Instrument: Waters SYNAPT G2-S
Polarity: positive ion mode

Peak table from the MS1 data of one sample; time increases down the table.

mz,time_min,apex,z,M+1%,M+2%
633.396,9.27,1.0e3,-,-,-
550.343,9.27,7.2e2,-,-,-
819.607,9.27,7.2e2,-,-,-
341.266,9.27,6.6e2,-,-,-
373.121,9.27,6.3e2,-,-,-
640.482,9.27,5.9e2,-,-,-
688.520,9.27,5.7e2,-,-,-
455.277,9.27,4.9e2,-,-,-
357.147,9.27,4.3e2,-,-,-
870.702,9.27,3.7e2,-,-,-
737.640,9.27,3.6e2,-,-,-
228.204,9.27,3.1e2,-,-,-
678.476,9.27,3.1e2,-,-,-
250.178,9.29,1.6e3,-,-,-
747.463,9.29,1.5e3,1,43,-
864.676,9.29,1.2e3,1,66,-
503.205,9.29,1.0e3,-,-,-
835.517,9.29,1.0e3,1,49,-
237.149,9.29,7.2e2,-,-,-
266.172,9.29,7.0e2,-,-,-
617.425,9.29,6.7e2,-,-,-
401.265,9.29,6.6e2,-,-,-
665.385,9.29,5.4e2,-,-,-
362.303,9.29,4.2e2,-,-,-
826.615,9.29,4.1e2,-,-,-
677.474,9.29,3.6e2,-,-,-
189.113,9.29,3.4e2,-,-,-
537.489,9.29,3.1e2,-,-,-
700.570,9.29,2.5e2,-,-,-
511.359,9.31,1.6e3,-,-,-
451.363,9.31,1.2e3,-,-,-
791.489,9.31,1.2e3,1,44,-
380.336,9.31,7.1e2,-,-,-
385.293,9.31,6.7e2,-,-,-
533.345,9.31,6.2e2,-,-,-
536.611,9.31,5.9e2,-,-,-
758.571,9.31,5.7e2,-,-,-
519.178,9.31,4.6e2,-,-,-
635.283,9.31,4.4e2,-,-,-
775.519,9.31,3.6e2,-,-,-
619.311,9.31,3.5e2,-,-,-
564.358,9.31,2.5e2,-,-,-
687.465,9.32,1.6e3,-,-,-
550.428,9.32,1.4e3,-,-,-
732.501,9.32,1.3e3,-,-,-
195.123,9.32,1.3e3,-,-,-
489.318,9.32,1.2e3,-,-,-
547.230,9.32,1.2e3,-,-,-
731.491,9.32,9.2e2,-,-,-
445.291,9.32,9.0e2,-,-,-
747.475,9.32,8.7e2,-,-,-
709.507,9.32,8.4e2,1,53,-
531.256,9.32,8.2e2,-,-,-
473.344,9.32,8.0e2,-,-,-
575.283,9.32,7.7e2,-,-,-
753.534,9.32,7.3e2,1,61,-
563.206,9.32,6.1e2,-,-,-
495.389,9.32,5.7e2,-,-,-
702.535,9.32,5.2e2,-,-,-
776.544,9.32,5.0e2,-,-,-
469.328,9.32,5.0e2,-,-,-
784.581,9.32,4.5e2,1,75,-
668.617,9.32,4.4e2,-,-,-
507.323,9.32,3.8e2,-,-,-
891.673,9.32,3.1e2,-,-,-
711.538,9.32,2.9e2,-,-,-
875.695,9.32,2.6e2,-,-,-
677.482,9.32,2.6e2,-,-,-
407.336,9.34,1.5e3,1,36,-
660.414,9.34,1.3e3,1,39,-
473.304,9.34,1.2e3,-,-,-
591.257,9.34,9.3e2,-,-,-
429.317,9.34,9.0e2,-,-,-
750.606,9.34,8.2e2,1,63,-
567.387,9.34,3.4e2,-,-,-
745.594,9.34,3.4e2,-,-,-
820.563,9.34,3.0e2,-,-,-
483.178,9.36,1.3e3,-,-,-
467.203,9.36,1.1e3,-,-,-
355.131,9.36,1.1e3,-,-,-
339.158,9.36,1.0e3,-,-,-
198.991,9.36,7.0e2,-,-,-
801.692,9.36,6.8e2,-,-,-
561.361,9.36,5.7e2,-,-,-
217.105,9.36,5.4e2,-,-,-
461.197,9.36,4.5e2,-,-,-
549.338,9.36,4.3e2,-,-,-
783.601,9.36,3.7e2,-,-,-
690.536,9.36,3.6e2,-,-,-
816.662,9.36,3.3e2,-,-,-
311.293,9.36,3.2e2,-,-,-
776.623,9.38,1.6e3,1,62,19
469.349,9.38,9.2e2,-,-,-
445.223,9.38,7.7e2,-,-,-
509.344,9.38,6.1e2,-,-,-
499.152,9.38,5.8e2,-,-,-
565.312,9.38,4.5e2,-,-,-
874.783,9.38,4.0e2,-,-,-
952.730,9.38,3.9e2,-,-,-
746.559,9.38,2.9e2,-,-,-
903.729,9.38,2.8e2,-,-,-
871.694,9.38,2.3e2,-,-,-
401.238,9.39,1.1e3,-,-,-
371.104,9.39,7.4e2,-,-,-
577.334,9.39,7.0e2,-,-,-
797.555,9.39,6.8e2,1,80,-
787.675,9.39,4.7e2,-,-,-
451.326,9.39,3.3e2,-,-,-
904.690,9.41,1.6e3,1,65,30
758.561,9.41,1.2e3,1,50,-
304.300,9.41,8.9e2,-,-,-
817.666,9.41,7.6e2,-,-,-
773.568,9.41,3.9e2,-,-,-
717.558,9.41,3.5e2,-,-,-
539.355,9.41,3.4e2,-,-,-
839.709,9.41,3.3e2,-,-,-
777.540,9.41,3.2e2,-,-,-
822.654,9.41,3.1e2,-,-,-
827.628,9.41,2.9e2,-,-,-
820.606,9.41,2.3e2,-,-,-
516.427,9.44,1.2e3,1,29,-
133.065,9.44,1.2e3,-,-,-
814.569,9.44,1.1e3,1,73,-
544.455,9.44,9.5e2,1,34,-
830.543,9.44,9.5e2,-,-,-
829.663,9.44,8.7e2,-,-,-
853.721,9.44,7.7e2,1,41,-
827.711,9.44,7.5e2,-,-,-
689.532,9.44,7.3e2,-,-,-
813.693,9.44,7.0e2,-,-,-
815.650,9.44,6.7e2,-,-,-
691.491,9.44,6.5e2,-,-,-
839.289,9.44,6.4e2,1,65,-
895.713,9.44,6.4e2,-,-,-
801.632,9.44,6.2e2,1,52,-
773.660,9.44,6.1e2,-,-,-
846.755,9.44,5.9e2,-,-,-
815.705,9.44,5.7e2,-,-,-
733.592,9.44,5.4e2,-,-,-
825.691,9.44,5.4e2,-,-,-
844.692,9.44,5.1e2,-,-,-
704.547,9.44,4.9e2,-,-,-
325.213,9.44,4.9e2,-,-,-
799.675,9.44,4.9e2,-,-,-
356.285,9.44,4.7e2,-,-,-
510.325,9.44,4.3e2,-,-,-
775.623,9.44,4.1e2,-,-,-
787.614,9.44,4.0e2,-,-,-
313.274,9.44,3.8e2,-,-,-
870.706,9.44,3.7e2,-,-,-
820.737,9.44,3.7e2,-,-,-
919.698,9.44,3.7e2,-,-,-
442.301,9.44,2.7e2,-,-,-
166.098,9.44,2.5e2,-,-,-
837.616,9.44,2.5e2,-,-,-
829.672,9.46,9.9e2,-,-,-
705.504,9.46,6.9e2,-,-,-
790.576,9.46,4.2e2,-,-,-
308.207,9.46,3.8e2,-,-,-
715.480,9.46,3.5e2,-,-,-
841.725,9.46,3.3e2,-,-,-
628.494,9.46,3.2e2,-,-,-
802.697,9.46,3.1e2,-,-,-
564.358,9.46,2.6e2,-,-,-
818.614,9.47,1.4e3,-,-,-
760.220,9.47,6.7e2,1,62,-
387.137,9.47,6.2e2,-,-,-
823.313,9.47,5.7e2,-,-,-
483.366,9.47,5.3e2,-,-,-
484.256,9.47,4.4e2,-,-,-
527.438,9.47,3.3e2,-,-,-
660.479,9.47,3.0e2,-,-,-
283.263,9.49,1.5e3,-,-,-
774.591,9.49,1.4e3,-,-,-
522.597,9.49,7.9e2,-,-,-
812.568,9.49,6.8e2,-,-,-
506.310,9.49,6.5e2,-,-,-
371.162,9.49,6.3e2,-,-,-
768.546,9.49,6.2e2,-,-,-
677.476,9.49,5.5e2,-,-,-
747.549,9.49,4.1e2,-,-,-
575.102,9.49,4.0e2,-,-,-
703.495,9.49,3.8e2,-,-,-
922.733,9.49,3.7e2,-,-,-
172.095,9.49,3.5e2,-,-,-
820.663,9.49,3.4e2,-,-,-
883.709,9.49,2.9e2,-,-,-
421.232,9.49,2.7e2,-,-,-
734.517,9.49,2.7e2,-,-,-
685.435,9.49,2.0e2,-,-,-
758.220,9.51,1.1e3,-,-,-
465.319,9.51,1.1e3,-,-,-
481.292,9.51,1.0e3,-,-,-
578.658,9.51,9.6e2,1,49,-
731.568,9.51,9.0e2,-,-,-
517.333,9.51,8.0e2,-,-,-
577.338,9.51,6.5e2,-,-,-
680.491,9.51,6.3e2,-,-,-
425.326,9.51,5.0e2,-,-,-
863.654,9.51,3.8e2,-,-,-
